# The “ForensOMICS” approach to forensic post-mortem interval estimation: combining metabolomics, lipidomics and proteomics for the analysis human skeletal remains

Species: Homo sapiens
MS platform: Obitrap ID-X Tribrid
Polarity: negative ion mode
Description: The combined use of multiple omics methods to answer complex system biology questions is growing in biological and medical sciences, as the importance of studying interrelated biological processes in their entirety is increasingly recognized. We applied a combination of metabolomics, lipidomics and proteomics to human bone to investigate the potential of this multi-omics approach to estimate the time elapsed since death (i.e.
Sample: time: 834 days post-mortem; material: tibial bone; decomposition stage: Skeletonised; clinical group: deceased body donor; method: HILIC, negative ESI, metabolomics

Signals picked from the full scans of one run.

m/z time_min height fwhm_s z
681.387 3.08 4.2e4 6 1
601.520 3.08 3.2e4 6 -
739.428 3.08 3.0e4 6 1
683.311 3.08 2.9e4 28 -
554.380 3.08 2.9e4 5 -
783.538 3.08 2.9e4 14 -
556.878 3.08 2.8e4 12 -
527.379 3.09 9.4e4 6 1
773.375 3.09 6.2e4 23 1
823.568 3.10 9.5e4 9 1
650.865 3.10 4.3e4 20 -
625.450 3.10 3.9e4 5 -
997.571 3.10 2.9e4 5 -
844.412 3.10 2.8e4 17 -
601.466 3.12 1.1e5 7 1
730.327 3.12 6.9e4 23 -
947.574 3.12 6.7e4 8 1
507.439 3.12 6.5e4 9 1
994.576 3.12 4.1e4 12 1
805.172 3.12 3.9e4 6 1
850.587 3.12 3.9e4 10 1
1091.571 3.12 3.6e4 6 1
684.453 3.12 3.5e4 7 -
901.583 3.12 2.8e4 8 1
667.462 3.13 1.1e5 6 1
655.419 3.13 6.9e4 6 1
657.433 3.13 6.7e4 5 1
977.594 3.13 6.1e4 4 1
781.439 3.13 5.0e4 6 1
967.566 3.13 4.6e4 4 1
881.169 3.13 4.2e4 5 1
620.287 3.13 2.9e4 4 -
506.310 3.14 3.5e4 4 -
369.299 3.16 1.4e5 5 1
549.450 3.16 7.9e4 7 1
493.334 3.16 5.3e4 6 1
560.347 3.16 3.4e4 20 -
749.465 3.17 8.5e4 6 1
356.323 3.17 6.8e4 17 -
406.249 3.17 4.1e4 6 -
488.322 3.18 3.0e4 10 -
559.345 3.19 9.9e4 20 -
354.242 3.19 8.0e4 5 1
720.488 3.19 4.1e4 5 -
530.255 3.20 1.4e5 6 1
807.582 3.20 8.4e4 7 1
484.266 3.20 6.7e4 5 1
521.292 3.20 5.5e4 6 -
412.121 3.20 5.3e4 19 -
723.434 3.20 3.2e4 6 1
997.553 3.21 1.6e5 6 1
451.341 3.21 4.7e4 6 -
921.558 3.21 4.1e4 8 1
459.345 3.21 2.9e4 8 -
961.575 3.22 7.8e4 5 1
1075.568 3.22 4.4e4 5 1
797.552 3.22 4.0e4 8 1
662.472 3.22 3.7e4 7 -
587.307 3.22 2.8e4 5 -
575.465 3.22 1.5e5 12 1
536.310 3.22 1.5e5 6 1
1024.572 3.22 1.1e5 7 -
633.297 3.22 1.0e5 5 1
509.292 3.22 6.7e4 5 -
1121.558 3.22 5.7e4 6 1
638.381 3.22 4.6e4 6 1
746.504 3.22 4.6e4 5 -
517.298 3.22 4.5e4 9 -
725.486 3.22 4.3e4 5 -
368.258 3.22 3.7e4 5 1
524.404 3.22 3.1e4 7 -
461.336 3.22 2.9e4 3 -
821.470 3.23 1.6e5 6 1
1127.639 3.23 1.3e5 5 1
541.395 3.23 3.1e4 4 -
399.263 3.24 5.0e4 5 1
382.339 3.24 3.3e4 18 -
445.258 3.25 9.9e4 20 1
724.484 3.25 8.0e4 6 -
775.481 3.25 7.5e4 6 1
459.284 3.25 6.9e4 9 1
556.271 3.25 6.8e4 6 1
574.326 3.25 6.7e4 7 1
726.384 3.25 5.5e4 21 1
487.330 3.26 4.1e4 6 -
853.655 3.26 4.0e4 7 -
684.337 3.26 3.1e4 21 -
670.400 3.26 3.1e4 5 -
1171.878 3.27 3.9e4 3 1
579.424 3.27 3.8e4 5 -
706.433 3.27 3.3e4 8 -
591.381 3.27 3.3e4 5 -
413.336 3.27 3.1e4 9 -
513.345 3.28 1.1e5 8 1
618.399 3.28 3.8e4 6 -
734.504 3.29 1.4e5 5 1
1183.917 3.29 1.0e5 3 1
536.423 3.29 6.5e4 6 1
737.383 3.29 5.2e4 6 1
805.371 3.29 3.6e4 6 -
620.453 3.30 9.4e4 9 -
669.397 3.30 8.0e4 6 -
807.475 3.30 4.8e4 5 1
530.300 3.30 4.6e4 6 1
605.334 3.30 4.2e4 9 -
562.326 3.30 3.7e4 11 -
653.371 3.30 3.0e4 6 -
677.431 3.31 9.2e4 6 1
519.276 3.31 3.0e4 5 -
508.874 3.31 2.9e4 6 -
789.498 3.32 5.2e4 5 -
643.282 3.32 3.2e4 4 -
649.487 3.33 8.8e4 6 1
760.519 3.33 4.6e4 4 -
373.043 3.33 2.9e4 4 -
531.321 3.34 1.5e5 6 1
835.485 3.34 1.4e5 4 1
381.335 3.34 1.4e5 18 -
546.295 3.34 1.1e5 6 1
589.431 3.34 8.8e4 8 -
683.420 3.34 7.4e4 11 -
807.582 3.34 6.0e4 7 -
933.758 3.34 5.2e4 5 1
849.198 3.34 3.9e4 4 -
751.519 3.34 3.0e4 9 -
741.640 3.34 2.9e4 4 -
730.436 3.35 1.4e5 12 1
753.536 3.35 1.2e5 5 1
641.374 3.35 9.8e4 13 -
1023.570 3.35 9.4e4 10 -
675.387 3.35 9.0e4 15 1
1050.589 3.35 6.0e4 7 -
583.213 3.35 5.7e4 9 1
469.127 3.35 5.1e4 8 1
557.454 3.35 4.7e4 20 -
621.458 3.35 4.6e4 7 -
1026.574 3.35 4.2e4 8 -
479.408 3.35 4.0e4 7 -
806.622 3.35 3.7e4 11 -
685.169 3.35 3.6e4 8 -
404.289 3.35 3.4e4 11 -
427.341 3.35 3.3e4 3 -
417.273 3.35 2.9e4 7 -
477.341 3.35 2.9e4 14 -
517.471 3.36 6.6e4 7 1
538.326 3.36 5.8e4 4 1
517.401 3.36 5.8e4 3 -
707.367 3.36 4.0e4 6 -
484.325 3.36 3.5e4 10 -
607.322 3.36 3.0e4 4 -
380.294 3.37 1.3e5 5 1
439.352 3.37 7.3e4 9 1
549.194 3.37 5.4e4 5 -
543.487 3.37 4.4e4 14 1
515.349 3.37 4.0e4 8 -
371.235 3.37 3.6e4 5 -
569.334 3.38 1.2e5 9 1
839.571 3.38 9.4e4 6 1
544.419 3.38 9.0e4 5 1
648.368 3.38 8.8e4 11 1
571.393 3.38 8.5e4 8 1
592.295 3.38 8.2e4 5 1
623.472 3.38 6.8e4 5 -
557.336 3.38 6.5e4 6 1
600.373 3.38 5.5e4 11 -
422.110 3.38 5.5e4 8 -
650.455 3.38 5.4e4 5 1
987.610 3.38 4.8e4 4 -
613.443 3.38 4.4e4 6 1
477.156 3.38 4.2e4 18 -
551.465 3.38 4.2e4 11 -
559.305 3.38 4.2e4 5 -
660.521 3.38 3.9e4 4 -
512.175 3.38 3.7e4 12 -
404.158 3.38 3.7e4 3 -
572.310 3.38 3.6e4 8 -
815.526 3.38 3.6e4 8 -
586.324 3.38 3.4e4 8 -
413.265 3.38 3.3e4 6 -
743.506 3.38 3.2e4 5 -
777.536 3.38 3.1e4 7 -
775.355 3.38 2.9e4 6 -
733.508 3.38 2.8e4 9 -
381.193 3.39 1.6e5 5 1
1024.572 3.39 1.5e5 7 1
519.320 3.39 1.3e5 6 1
959.773 3.39 1.3e5 4 1
439.281 3.39 1.2e5 6 1
691.534 3.39 1.2e5 5 1
675.502 3.39 1.2e5 5 1
568.536 3.39 1.0e5 4 -
384.289 3.39 1.0e5 9 -
402.161 3.39 1.0e5 4 -
1141.655 3.39 9.6e4 7 1
411.268 3.39 9.5e4 5 -
411.382 3.39 9.4e4 8 1
729.623 3.39 9.3e4 3 1
993.656 3.39 8.9e4 8 1
660.398 3.39 8.6e4 10 1
431.191 3.39 7.8e4 7 1
633.340 3.39 6.7e4 16 -
527.287 3.39 5.7e4 8 -
451.175 3.39 5.7e4 5 -
494.150 3.39 5.6e4 10 -
1022.602 3.39 5.6e4 5 -
479.372 3.39 5.6e4 8 1
601.376 3.39 5.2e4 8 1
640.463 3.39 5.2e4 4 -
397.087 3.39 4.8e4 5 -
572.340 3.39 3.9e4 10 -
409.289 3.39 3.8e4 5 -
542.367 3.39 3.7e4 5 -
836.615 3.39 3.7e4 8 -
534.282 3.39 3.7e4 8 -
475.155 3.39 3.3e4 14 -
501.145 3.39 3.1e4 7 -
687.575 3.39 3.1e4 5 -
641.104 3.39 3.0e4 8 -
780.560 3.39 3.0e4 8 -
825.556 3.40 9.4e4 5 1
961.575 3.40 8.2e4 4 1
420.321 3.40 7.1e4 15 -
639.380 3.40 6.6e4 6 -
560.310 3.40 6.3e4 5 -
438.287 3.40 6.2e4 9 -
384.873 3.40 6.1e4 13 -
606.321 3.40 5.6e4 9 -
805.620 3.40 5.4e4 10 -
561.302 3.40 5.3e4 8 -
617.181 3.40 5.1e4 6 -
642.375 3.40 4.8e4 14 -
608.319 3.40 4.5e4 8 -
409.203 3.40 4.2e4 5 -
519.390 3.40 4.1e4 6 -
984.630 3.40 4.0e4 10 -
753.155 3.40 4.0e4 6 -
602.443 3.40 3.1e4 8 -
547.315 3.40 3.0e4 5 -
467.333 3.40 2.8e4 18 -
772.483 3.41 7.0e4 9 1
415.232 3.41 3.9e4 5 -
684.423 3.41 3.7e4 11 -
686.428 3.41 3.4e4 12 -
644.380 3.41 3.4e4 18 -
923.434 3.41 3.0e4 7 -
584.396 3.41 2.9e4 11 -
759.173 3.41 2.9e4 6 -
368.294 3.42 1.4e5 5 1
417.323 3.42 4.6e4 5 -
545.336 3.42 4.5e4 7 -
385.292 3.42 2.8e4 8 -
362.281 3.43 1.1e5 5 1
509.382 3.43 8.8e4 6 -
444.342 3.43 5.7e4 4 1
547.352 3.43 5.6e4 6 1
499.353 3.43 3.7e4 8 -
764.575 3.43 3.7e4 9 -
389.300 3.43 3.4e4 4 -
947.773 3.44 1.6e5 4 1
663.503 3.44 1.0e5 5 1
517.387 3.44 8.3e4 6 1
510.387 3.44 4.9e4 6 -
732.438 3.44 4.5e4 10 -
618.351 3.44 4.2e4 12 -
521.455 3.44 3.5e4 8 -
352.263 3.44 3.1e4 9 -
372.310 3.45 1.6e5 5 1
1026.681 3.45 1.2e5 5 1
681.479 3.45 6.2e4 5 1
382.273 3.45 5.3e4 10 1
1051.603 3.45 5.1e4 9 1
425.336 3.45 4.0e4 6 -
471.310 3.45 3.4e4 3 -
452.311 3.45 3.3e4 11 -
625.259 3.45 3.1e4 12 -
777.496 3.46 1.4e5 5 1
748.521 3.46 9.1e4 4 1
983.627 3.46 5.5e4 11 -
366.278 3.46 4.6e4 6 1
821.491 3.46 3.3e4 5 -
541.329 3.46 3.0e4 3 -
1140.658 3.47 3.0e4 7 -
387.095 3.48 5.0e4 6 1
515.325 3.48 4.6e4 6 1
480.440 3.50 1.2e5 6 1
719.146 3.50 1.1e5 5 1
445.320 3.50 7.6e4 5 1
730.327 3.50 6.7e4 24 1
403.262 3.50 6.5e4 6 1
369.335 3.51 1.7e5 19 -
746.165 3.51 1.2e5 6 1
658.430 3.51 5.4e4 5 -
997.572 3.51 3.4e4 5 -
354.242 3.52 4.1e4 5 -
495.336 3.52 3.3e4 8 -
689.518 3.53 5.8e4 7 1
753.518 3.54 1.2e5 6 1
533.336 3.54 6.7e4 6 1
487.331 3.54 6.5e4 7 -
660.456 3.54 3.4e4 6 -
779.550 3.54 3.2e4 6 -
1021.597 3.55 1.3e5 7 1
508.443 3.55 1.1e5 7 -
774.535 3.55 1.1e5 6 1
773.375 3.55 6.0e4 37 1
847.506 3.55 4.0e4 6 -
822.601 3.55 3.9e4 8 -
495.219 3.56 8.1e4 6 1
497.315 3.56 7.0e4 6 -
747.524 3.56 6.7e4 6 -
603.424 3.56 5.8e4 6 1
829.539 3.56 4.9e4 7 1
370.339 3.56 4.7e4 15 -
684.337 3.56 4.6e4 37 -
738.534 3.56 3.4e4 7 -
1047.613 3.57 8.9e4 8 1
381.226 3.58 1.6e5 6 1
444.222 3.58 5.5e4 6 -
1037.595 3.58 3.8e4 6 1
604.459 3.59 5.4e4 13 1
555.460 3.59 3.8e4 7 1
466.243 3.59 3.8e4 6 1
821.597 3.59 8.1e4 7 -
375.147 3.59 3.3e4 7 -
702.456 3.61 6.4e4 4 -
701.479 3.61 5.3e4 7 -
483.336 3.61 5.2e4 5 1
811.568 3.61 4.0e4 7 -
935.574 3.61 3.7e4 7 -
823.486 3.62 1.1e5 6 -
409.135 3.62 9.0e4 8 -
577.481 3.62 8.9e4 13 1
641.407 3.62 5.8e4 5 1
483.439 3.62 4.1e4 6 -
423.382 3.62 2.9e4 12 -
552.440 3.63 2.8e4 7 -
913.579 3.64 1.5e5 6 1
431.311 3.64 3.5e4 5 -
681.478 3.65 1.2e5 6 1
671.449 3.65 7.2e4 6 1
795.455 3.65 6.7e4 6 1
575.465 3.65 6.1e4 7 1
553.481 3.65 4.4e4 12 -
625.150 3.65 3.0e4 39 -
749.465 3.65 2.9e4 4 1
644.462 3.66 1.0e5 6 1
439.091 3.66 6.2e4 6 -
698.468 3.66 4.0e4 6 -
1011.586 3.66 3.7e4 7 1
1067.603 3.67 4.5e4 5 1
511.434 3.67 3.2e4 7 -
1151.837 3.67 3.1e4 8 1
915.593 3.68 1.0e5 7 1
513.346 3.68 8.0e4 8 1
951.571 3.69 1.6e5 6 1
616.459 3.69 6.6e4 8 1
1075.577 3.69 4.0e4 5 1
978.590 3.70 1.1e5 6 1
1085.602 3.70 3.0e4 5 -
591.427 3.71 5.8e4 8 1
356.305 3.72 3.3e4 5 -
529.341 3.73 4.3e4 7 -
448.848 3.73 3.0e4 12 -
903.599 3.73 3.0e4 5 -
390.255 3.74 8.6e4 5 1
514.261 3.74 6.3e4 6 -
575.450 3.74 3.8e4 6 -
751.512 3.74 3.4e4 19 -
602.443 3.75 8.6e4 8 -
949.589 3.76 6.5e4 5 1
468.271 3.76 4.8e4 6 1
879.519 3.76 3.8e4 6 1
574.448 3.77 1.5e5 7 -
1035.631 3.77 1.1e5 6 1
835.612 3.77 1.1e5 7 1
577.445 3.77 9.9e4 6 1
825.584 3.77 7.1e4 5 1
1175.626 3.77 3.8e4 3 -
1023.603 3.77 3.6e4 11 -
515.270 3.78 5.7e4 6 1
799.517 3.78 4.6e4 5 1
425.398 3.78 4.1e4 6 1
603.447 3.78 3.2e4 6 -
392.252 3.78 2.9e4 6 -
469.320 3.79 9.5e4 6 1
535.471 3.79 7.6e4 6 1
1149.610 3.79 7.2e4 5 1
501.346 3.79 5.7e4 6 1
651.480 3.79 3.6e4 5 -
413.361 3.79 3.5e4 15 -
837.501 3.79 1.1e5 6 -
495.440 3.79 7.9e4 10 -
791.512 3.79 5.5e4 6 -
519.407 3.79 3.1e4 6 -
540.276 3.81 4.4e4 6 1
443.289 3.81 7.6e4 6 1
734.504 3.83 9.6e4 6 -
505.330 3.83 7.4e4 6 1
838.503 3.83 5.8e4 6 1
715.494 3.83 5.7e4 5 1
